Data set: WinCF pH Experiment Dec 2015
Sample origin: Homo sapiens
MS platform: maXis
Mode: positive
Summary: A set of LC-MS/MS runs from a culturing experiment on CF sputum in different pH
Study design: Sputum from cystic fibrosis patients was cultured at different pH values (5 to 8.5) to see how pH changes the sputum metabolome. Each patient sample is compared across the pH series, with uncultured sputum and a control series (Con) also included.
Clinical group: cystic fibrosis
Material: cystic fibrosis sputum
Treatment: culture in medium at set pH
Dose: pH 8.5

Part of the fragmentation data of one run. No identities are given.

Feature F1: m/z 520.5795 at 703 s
520.581;1.00
518.460;0.26
460.435;0.24
282.277;0.22
255.254;0.20
254.250;0.19
343.238;0.18
459.415;0.18
181.086;0.17
115.076;0.16
121.125;0.16
264.855;0.16
518.357;0.15
121.066;0.15

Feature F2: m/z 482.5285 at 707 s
482.528;1.00
480.546;0.26
254.283;0.21
255.288;0.15
464.523;0.13
286.305;0.10
465.511;0.10
283.320;0.10
343.160;0.10
282.316;0.09
242.937;0.09
243.284;0.09
149.055;0.09
197.201;0.08

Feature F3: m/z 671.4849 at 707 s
511.372;1.00
671.484;0.77
567.433;0.46
627.460;0.34
585.445;0.32
537.578;0.32
512.361;0.31
536.570;0.26
669.344;0.26
568.453;0.23
586.458;0.22
513.373;0.21
524.387;0.21
136.091;0.19

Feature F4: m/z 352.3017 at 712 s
352.302;1.00
184.071;0.19
119.088;0.14
264.276;0.14
179.146;0.13
157.082;0.13
318.160;0.12
149.016;0.12
124.087;0.12
196.086;0.12
250.176;0.12
300.127;0.12
101.023;0.11
202.122;0.10

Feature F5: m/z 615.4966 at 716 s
615.490;1.00
559.371;0.23
557.499;0.20
558.494;0.19
153.173;0.19
251.123;0.18
559.510;0.17
613.547;0.16
123.118;0.15
104.105;0.15
181.080;0.15
265.289;0.15
264.273;0.15
98.103;0.14

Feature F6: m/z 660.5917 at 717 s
660.593;1.00
124.088;0.34
166.094;0.25
599.508;0.22
125.084;0.14
602.523;0.14
125.099;0.12
167.098;0.12
600.496;0.11
372.324;0.11
111.113;0.10
394.399;0.10
657.562;0.10
283.279;0.10

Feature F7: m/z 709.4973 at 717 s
641.512;1.00
642.512;0.24
177.108;0.14
643.514;0.13
327.222;0.10
706.570;0.10
134.109;0.09
645.512;0.08
284.280;0.08
133.091;0.07
438.467;0.07
137.130;0.07
527.523;0.07
707.113;0.07

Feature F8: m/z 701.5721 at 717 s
184.073;1.00
643.567;0.22
643.582;0.22
166.098;0.22
699.615;0.22
641.529;0.18
630.140;0.17
698.611;0.17
314.970;0.17
644.546;0.16
238.932;0.16
340.316;0.15
124.085;0.14
204.131;0.14

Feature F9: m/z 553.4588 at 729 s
553.458;1.00
550.594;0.51
551.633;0.40
270.310;0.24
282.317;0.23
254.285;0.22
551.590;0.18
534.556;0.17
535.576;0.16
268.297;0.15
464.513;0.13
492.543;0.13
284.296;0.12
298.253;0.12

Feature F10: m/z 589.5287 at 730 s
252.271;1.00
308.296;0.90
586.549;0.71
531.471;0.66
193.009;0.63
256.268;0.63
283.282;0.63
587.495;0.62
260.942;0.59
109.077;0.58
309.295;0.56
282.276;0.56
401.190;0.52
475.365;0.52

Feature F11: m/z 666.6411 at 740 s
264.268;1.00
283.264;0.38
265.271;0.36
282.277;0.23
510.558;0.17
147.094;0.15
311.297;0.15
252.271;0.14
384.385;0.13
312.295;0.13
502.929;0.11
631.617;0.11
111.121;0.10
107.085;0.09

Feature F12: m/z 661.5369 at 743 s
661.535;1.00
659.525;0.72
658.615;0.34
601.516;0.20
510.562;0.20
511.566;0.19
282.273;0.18
659.609;0.18
264.265;0.17
117.057;0.16
119.051;0.15
357.188;0.15
221.138;0.14
252.265;0.14

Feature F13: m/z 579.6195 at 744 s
520.584;1.00
521.582;0.53
282.316;0.36
522.583;0.29
296.334;0.27
576.560;0.21
256.266;0.16
285.088;0.16
297.160;0.15
341.351;0.14
468.322;0.14
520.693;0.14
95.098;0.14
338.313;0.14

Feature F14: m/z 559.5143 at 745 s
559.518;1.00
282.278;0.67
556.583;0.49
308.291;0.44
299.303;0.41
557.579;0.31
325.325;0.21
281.297;0.20
498.450;0.16
135.080;0.16
230.980;0.15
307.316;0.14
109.075;0.14
254.252;0.14

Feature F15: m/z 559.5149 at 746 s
559.516;1.00
308.290;0.45
299.302;0.32
282.276;0.26
556.582;0.17
557.582;0.16
557.512;0.13
239.067;0.10
556.403;0.10
437.393;0.09
254.248;0.09
281.295;0.09
325.319;0.09
556.543;0.09

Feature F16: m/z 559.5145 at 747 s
559.516;1.00
282.274;0.39
299.302;0.24
308.293;0.18
281.295;0.17
325.327;0.17
307.312;0.11
499.501;0.10
557.587;0.09
556.585;0.09
557.478;0.08
281.344;0.08
164.957;0.07
443.351;0.07

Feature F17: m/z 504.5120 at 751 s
504.511;1.00
501.518;0.34
169.124;0.30
136.003;0.29
271.024;0.28
122.030;0.27
298.253;0.25
121.098;0.25
164.105;0.24
235.238;0.24
486.507;0.24
258.280;0.24
359.140;0.24
457.296;0.24

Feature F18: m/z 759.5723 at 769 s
184.071;1.00
759.571;0.73
757.668;0.08
121.107;0.07
473.411;0.06
757.627;0.06
191.184;0.06
234.893;0.06
334.862;0.06
757.764;0.05
139.144;0.05
223.173;0.05
477.298;0.05
697.490;0.05

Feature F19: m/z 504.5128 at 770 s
504.513;1.00
124.087;0.21
397.111;0.17
140.906;0.16
280.268;0.16
302.138;0.15
153.022;0.15
137.130;0.14
445.214;0.14
434.172;0.13
261.105;0.13
94.066;0.13
447.348;0.13
226.170;0.12

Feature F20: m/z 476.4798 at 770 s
476.480;1.00
130.165;0.14
162.996;0.14
184.980;0.13
125.081;0.12
430.312;0.12
124.086;0.12
273.066;0.12
274.932;0.11
253.140;0.11
434.371;0.11
111.092;0.10
365.325;0.10
130.081;0.10

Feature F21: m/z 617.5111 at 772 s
617.514;1.00
614.565;0.19
615.575;0.19
615.480;0.19
615.532;0.16
615.589;0.14
282.272;0.14
291.226;0.13
324.189;0.13
226.958;0.13
353.355;0.13
161.079;0.13
158.085;0.13
526.474;0.13

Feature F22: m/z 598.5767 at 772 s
311.293;1.00
312.294;0.46
598.575;0.25
541.492;0.20
158.113;0.14
312.344;0.13
314.308;0.13
193.011;0.13
230.119;0.12
413.265;0.12
515.561;0.12
302.301;0.12
266.271;0.11
385.086;0.10

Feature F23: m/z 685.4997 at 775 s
617.512;1.00
618.516;0.63
627.530;0.22
619.520;0.20
682.622;0.20
335.271;0.15
358.260;0.13
200.863;0.12
547.661;0.12
627.561;0.12
496.557;0.12
488.145;0.12
179.178;0.11
311.095;0.11

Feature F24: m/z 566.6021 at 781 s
520.580;1.00
564.612;0.88
282.313;0.87
521.587;0.38
284.287;0.36
312.340;0.33
387.015;0.29
286.318;0.27
498.240;0.27
464.106;0.25
189.156;0.25
226.953;0.24
564.686;0.24
178.030;0.24

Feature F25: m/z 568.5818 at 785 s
568.582;1.00
520.585;0.53
566.622;0.42
282.317;0.23
548.585;0.23
511.584;0.16
227.198;0.16
521.587;0.16
311.299;0.16
138.912;0.15
316.151;0.15
135.002;0.15
124.094;0.15
147.075;0.15

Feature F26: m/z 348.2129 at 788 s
230.138;1.00
148.085;0.46
206.137;0.22
231.141;0.19
248.152;0.16
207.126;0.09
165.046;0.08
190.096;0.08
135.087;0.08
149.071;0.08
247.142;0.08
125.075;0.08
189.113;0.07
191.090;0.07

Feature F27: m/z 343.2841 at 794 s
240.231;1.00
184.074;0.23
264.263;0.13
270.125;0.13
302.183;0.12
300.323;0.12
319.172;0.12
283.121;0.12
285.146;0.12
185.071;0.11
241.231;0.11
283.091;0.11
183.173;0.10
341.261;0.10

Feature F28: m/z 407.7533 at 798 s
335.166;1.00
355.192;0.65
184.071;0.63
331.215;0.61
163.012;0.60
313.202;0.51
336.168;0.47
295.192;0.47
264.265;0.44
339.223;0.40
356.193;0.39
333.153;0.35
309.149;0.34
338.184;0.31

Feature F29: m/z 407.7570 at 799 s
331.215;1.00
335.167;0.98
313.204;0.91
355.190;0.81
295.193;0.64
332.219;0.56
163.012;0.55
314.207;0.46
181.023;0.39
353.174;0.36
184.070;0.35
303.216;0.34
222.894;0.29
333.157;0.29

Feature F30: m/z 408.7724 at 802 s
313.204;1.00
355.189;0.50
337.177;0.48
335.164;0.46
371.259;0.46
331.215;0.44
332.224;0.40
137.130;0.37
295.197;0.35
323.218;0.35
358.230;0.32
353.173;0.32
184.071;0.31
340.239;0.29
